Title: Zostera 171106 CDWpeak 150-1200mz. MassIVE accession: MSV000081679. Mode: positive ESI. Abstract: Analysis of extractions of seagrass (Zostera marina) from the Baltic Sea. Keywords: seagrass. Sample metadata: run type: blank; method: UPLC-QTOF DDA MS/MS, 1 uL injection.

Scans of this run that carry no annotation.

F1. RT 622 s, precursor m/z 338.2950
mass = 153.128; 156.133; 156.141; 163.143; 163.151; 301.075; 303.305; 304.314; 321.315; 322.319
rel. int. = 7; 10; 12; 6; 6; 100; 80; 11; 91; 32

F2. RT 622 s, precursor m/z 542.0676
mass = 541.120; 542.121
rel. int. = 100; 53

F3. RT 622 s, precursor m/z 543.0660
mass = 184.182; 270.982; 446.352; 452.697; 520.278; 533.237
rel. int. = 78; 70; 100; 78; 70; 75

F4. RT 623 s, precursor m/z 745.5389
mass = 155.104; 181.086; 195.101; 475.340; 489.344; 489.370; 490.364; 551.497; 551.519; 573.501
rel. int. = 31; 38; 84; 59; 100; 77; 40; 28; 34; 28

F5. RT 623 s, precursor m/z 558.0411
mass = 282.303; 343.179; 401.339; 445.331; 469.964; 514.372; 515.405; 519.243; 522.396; 553.986
rel. int. = 100; 48; 50; 52; 56; 50; 50; 82; 62; 54

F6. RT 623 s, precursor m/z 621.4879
mass = 278.158; 452.269; 566.875; 583.390; 588.135; 609.795
rel. int. = 66; 80; 60; 54; 85; 100

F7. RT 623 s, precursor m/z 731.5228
mass = 425.336; 447.296; 449.321; 453.367; 475.342; 475.361; 579.529; 579.553; 580.559; 601.523
rel. int. = 28; 37; 22; 36; 43; 62; 39; 28; 57; 100

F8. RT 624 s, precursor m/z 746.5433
mass = 195.098; 455.363; 475.345; 489.349; 489.369; 490.353; 490.368; 551.500; 552.525; 565.528
rel. int. = 35; 12; 14; 100; 50; 32; 29; 14; 17; 16

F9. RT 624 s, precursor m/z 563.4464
mass = 269.250; 303.021; 322.233; 386.210; 395.257; 404.669; 405.246; 441.801; 520.344; 533.381
rel. int. = 61; 57; 94; 100; 85; 67; 94; 86; 70; 91

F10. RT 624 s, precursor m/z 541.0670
mass = 522.937
rel. int. = 100

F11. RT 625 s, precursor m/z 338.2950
mass = 155.064; 163.153; 167.148; 266.019; 282.282; 301.074; 303.304; 305.851; 321.317; 322.325
rel. int. = 4; 5; 4; 4; 6; 100; 8; 4; 9; 4

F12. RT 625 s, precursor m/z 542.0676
mass = 285.047; 410.371; 446.367; 512.126
rel. int. = 100; 98; 94; 90

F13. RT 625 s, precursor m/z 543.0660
mass = 181.046; 306.118; 378.292; 403.122; 413.276; 417.235; 446.356; 501.486; 506.417; 510.233
rel. int. = 42; 41; 42; 56; 68; 53; 64; 44; 83; 100

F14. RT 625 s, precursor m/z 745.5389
mass = 181.086; 195.099; 475.337; 489.360; 490.362; 503.379; 565.526; 573.472; 573.497; 587.503
rel. int. = 39; 32; 15; 100; 29; 16; 23; 15; 29; 27

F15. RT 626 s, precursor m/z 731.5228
mass = 153.055; 447.309; 461.324; 475.344; 574.451; 579.520; 579.546; 580.543; 601.526; 602.524
rel. int. = 44; 100; 38; 56; 22; 40; 31; 32; 76; 40

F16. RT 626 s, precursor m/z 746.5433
mass = 467.382; 489.359; 489.382; 490.341; 490.361; 503.375; 565.526; 573.484; 574.497; 587.489
rel. int. = 20; 100; 25; 15; 31; 18; 34; 24; 16; 16

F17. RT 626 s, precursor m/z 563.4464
mass = 223.107; 283.267; 330.048; 331.355; 335.156; 347.249; 391.256; 441.801; 470.343; 475.184
rel. int. = 100; 39; 47; 47; 52; 45; 50; 39; 50; 42

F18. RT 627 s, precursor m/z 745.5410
mass = 195.102; 467.367; 489.354; 489.384; 490.364; 551.482; 551.507; 551.520; 565.509; 573.499
rel. int. = 45; 20; 100; 20; 49; 21; 20; 33; 21; 37

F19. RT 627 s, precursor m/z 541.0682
mass = 279.113; 283.266; 284.837; 321.245; 404.264; 405.421; 424.281; 435.435; 498.362; 502.422
rel. int. = 100; 59; 46; 80; 52; 48; 67; 48; 50; 54

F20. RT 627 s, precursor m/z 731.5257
mass = 265.191; 267.269; 447.309; 453.361; 475.334; 475.348; 579.536; 580.547; 604.530; 674.022
rel. int. = 41; 42; 87; 33; 44; 71; 100; 40; 44; 51

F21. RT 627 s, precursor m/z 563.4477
mass = 157.051; 184.113; 190.169; 282.133; 291.203; 307.235; 377.278; 419.253; 487.315; 500.904
rel. int. = 59; 100; 57; 65; 57; 78; 70; 59; 70; 89

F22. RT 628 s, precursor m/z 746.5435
mass = 195.097; 195.105; 475.307; 475.338; 475.356; 489.345; 489.369; 490.365; 552.518; 565.530
rel. int. = 53; 67; 31; 42; 33; 100; 88; 75; 39; 63

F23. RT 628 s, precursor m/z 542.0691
mass = 283.276; 348.103; 423.340; 429.260; 443.284; 448.830; 486.389; 501.270; 517.035; 523.379
rel. int. = 43; 61; 50; 46; 59; 46; 55; 54; 50; 100

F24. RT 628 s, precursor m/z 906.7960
mass = 283.263; 284.260; 284.270; 311.297; 312.285; 312.301
rel. int. = 100; 7; 10; 50; 3; 13

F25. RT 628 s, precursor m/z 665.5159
mass = 277.152; 283.250; 283.268; 311.292; 311.307; 398.859; 508.382; 513.382; 629.583; 648.580
rel. int. = 10; 19; 100; 79; 15; 10; 21; 19; 10; 9

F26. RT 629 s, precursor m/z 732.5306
mass = 153.049; 447.296; 447.310; 453.380; 475.325; 475.342; 580.548; 601.500; 601.525; 732.536
rel. int. = 63; 34; 100; 37; 49; 45; 33; 29; 88; 63

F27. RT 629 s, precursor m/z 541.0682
mass = 167.030; 294.917; 309.873; 310.072; 411.190; 429.767; 437.993; 457.330; 505.386; 507.409
rel. int. = 49; 63; 60; 63; 60; 93; 67; 70; 60; 100

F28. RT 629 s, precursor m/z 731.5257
mass = 153.050; 153.061; 425.318; 447.309; 453.356; 461.334; 475.332; 579.538; 601.527; 602.501
rel. int. = 33; 41; 23; 100; 32; 24; 32; 46; 60; 29

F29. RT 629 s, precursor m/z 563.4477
mass = 161.134; 173.068; 203.179; 219.062; 284.297; 299.724; 409.659; 467.487; 505.365; 553.298
rel. int. = 55; 60; 64; 77; 94; 77; 91; 74; 68; 100

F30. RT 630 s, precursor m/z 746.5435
mass = 181.082; 195.101; 209.112; 475.347; 476.347; 489.362; 490.349; 490.374; 573.488; 587.495
rel. int. = 12; 20; 15; 19; 13; 100; 27; 17; 14; 26

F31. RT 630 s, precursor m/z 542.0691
mass = 204.008; 257.016; 330.273; 404.852; 414.814; 440.388; 482.336; 486.377; 498.191; 503.432
rel. int. = 21; 28; 22; 22; 38; 25; 34; 100; 35; 22

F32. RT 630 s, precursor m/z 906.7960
mass = 283.263; 284.264; 311.297; 312.296
rel. int. = 100; 10; 64; 9

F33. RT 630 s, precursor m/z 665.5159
mass = 215.138; 283.268; 309.280; 311.289; 311.303; 312.295; 628.571; 629.577; 649.653; 665.509
rel. int. = 12; 100; 13; 71; 94; 14; 13; 15; 16; 20

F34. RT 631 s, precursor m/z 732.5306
mass = 425.324; 447.299; 447.316; 461.317; 475.335; 475.362; 476.354; 579.537; 601.524; 602.523
rel. int. = 41; 68; 57; 35; 99; 35; 32; 100; 95; 35

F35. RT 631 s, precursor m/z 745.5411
mass = 181.084; 195.102; 466.385; 475.336; 476.348; 489.359; 490.365; 551.507; 574.497; 587.515
rel. int. = 10; 20; 9; 20; 12; 100; 25; 14; 20; 14

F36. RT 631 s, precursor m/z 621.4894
mass = 266.292; 469.277; 534.869; 550.385; 609.707
rel. int. = 100; 76; 88; 84; 89

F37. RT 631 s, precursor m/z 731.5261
mass = 447.299; 447.317; 453.363; 461.332; 475.340; 477.348; 579.522; 579.545; 580.541; 602.509
rel. int. = 36; 82; 27; 30; 100; 36; 30; 46; 62; 42

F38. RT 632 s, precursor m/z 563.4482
mass = 264.258; 264.269; 338.818; 393.303; 422.005; 447.361; 466.009; 482.811; 525.440; 563.455
rel. int. = 17; 17; 19; 21; 21; 36; 18; 21; 22; 100

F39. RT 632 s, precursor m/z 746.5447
mass = 195.100; 453.353; 454.370; 468.378; 475.344; 489.336; 489.358; 490.356; 519.330; 573.491
rel. int. = 18; 15; 16; 14; 26; 26; 100; 73; 14; 28

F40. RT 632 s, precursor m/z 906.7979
mass = 255.224; 283.264; 284.264; 285.274; 311.298; 312.305; 449.291
rel. int. = 3; 100; 19; 4; 61; 12; 3

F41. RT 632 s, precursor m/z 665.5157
mass = 253.079; 259.205; 283.256; 283.269; 311.296; 333.214; 484.392; 513.340; 628.552; 628.585
rel. int. = 12; 12; 29; 38; 100; 15; 9; 12; 10; 13

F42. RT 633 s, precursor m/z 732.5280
mass = 425.335; 447.316; 453.357; 475.337; 475.371; 476.341; 579.548; 580.564; 601.522; 602.537
rel. int. = 60; 100; 27; 82; 27; 44; 41; 48; 45; 33

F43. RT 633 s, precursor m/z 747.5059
mass = 181.087; 195.098; 230.128; 321.168; 468.384; 475.332; 489.363; 490.356; 491.364; 616.503
rel. int. = 100; 45; 49; 39; 52; 38; 51; 73; 46; 56

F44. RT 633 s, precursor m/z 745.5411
mass = 181.085; 195.101; 475.344; 489.358; 490.353; 490.370; 551.507; 551.519; 565.525; 587.506
rel. int. = 11; 13; 11; 100; 23; 16; 27; 13; 11; 18

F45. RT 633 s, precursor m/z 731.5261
mass = 447.295; 447.313; 448.315; 475.370; 503.399; 573.509; 579.538; 579.558; 580.544; 601.536
rel. int. = 50; 61; 61; 47; 57; 57; 51; 58; 56; 100

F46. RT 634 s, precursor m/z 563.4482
mass = 209.120; 281.293; 327.230; 327.979; 346.216; 435.267; 510.787; 530.367; 541.653; 563.441
rel. int. = 54; 64; 70; 54; 54; 68; 64; 56; 75; 100

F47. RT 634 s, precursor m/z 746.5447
mass = 181.079; 195.100; 461.338; 467.372; 489.336; 489.358; 489.379; 490.361; 503.377; 587.504
rel. int. = 39; 63; 23; 56; 50; 100; 32; 74; 34; 27

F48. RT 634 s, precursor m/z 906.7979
mass = 283.264; 284.268; 311.296; 312.300
rel. int. = 100; 15; 54; 12

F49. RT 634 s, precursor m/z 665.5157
mass = 282.278; 283.262; 310.290; 311.303; 417.173; 456.416; 625.528; 628.563; 629.573; 650.660
rel. int. = 9; 100; 8; 64; 6; 6; 6; 7; 8; 6

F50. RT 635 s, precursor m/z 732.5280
mass = 425.336; 447.308; 475.345; 476.339; 489.367; 579.536; 580.540; 601.507; 602.514; 693.542
rel. int. = 58; 84; 67; 64; 42; 100; 42; 69; 48; 40

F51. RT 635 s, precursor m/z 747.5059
mass = 196.112; 289.183; 291.197; 467.374; 469.385; 489.370; 490.354; 490.376; 617.490; 708.557
rel. int. = 68; 75; 74; 62; 80; 94; 81; 100; 79; 66

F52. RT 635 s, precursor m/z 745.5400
mass = 181.082; 195.101; 461.319; 467.374; 475.342; 489.350; 491.380; 551.501; 566.537; 573.487
rel. int. = 9; 28; 9; 9; 29; 100; 9; 19; 10; 18

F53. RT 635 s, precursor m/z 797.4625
mass = 335.271; 363.254; 519.297; 519.333; 520.283; 520.305; 612.692
rel. int. = 4; 3; 100; 8; 4; 18; 3

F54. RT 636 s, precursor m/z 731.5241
mass = 153.056; 174.095; 419.272; 447.304; 453.362; 475.335; 475.357; 601.492; 601.530; 602.526
rel. int. = 52; 38; 60; 69; 43; 88; 46; 44; 100; 46

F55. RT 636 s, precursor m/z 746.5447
mass = 181.093; 195.098; 475.356; 489.348; 489.368; 490.366; 551.504; 552.514; 565.528; 573.494
rel. int. = 31; 74; 30; 87; 100; 95; 55; 35; 33; 65

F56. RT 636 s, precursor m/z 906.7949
mass = 255.229; 283.264; 284.275; 285.271; 311.292; 311.308; 312.302
rel. int. = 3; 100; 13; 4; 48; 14; 7

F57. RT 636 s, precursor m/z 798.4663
mass = 363.091; 519.262; 519.287; 519.308; 519.327; 520.284; 520.300; 521.283; 570.475; 580.476
rel. int. = 19; 31; 100; 43; 35; 28; 46; 23; 24; 20

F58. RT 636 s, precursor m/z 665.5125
mass = 282.290; 283.254; 283.266; 309.276; 311.298; 437.215; 591.476; 628.571; 629.570; 665.505
rel. int. = 8; 17; 59; 8; 100; 8; 10; 9; 11; 21

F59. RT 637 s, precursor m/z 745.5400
mass = 195.104; 476.347; 489.359; 489.392; 490.354; 551.497; 551.521; 573.491; 573.513; 587.512
rel. int. = 21; 13; 100; 18; 34; 17; 20; 15; 11; 14

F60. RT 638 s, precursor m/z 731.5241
mass = 153.050; 433.293; 447.313; 453.357; 475.342; 475.391; 565.531; 579.522; 602.522; 731.530
rel. int. = 74; 35; 98; 49; 100; 52; 32; 41; 55; 62
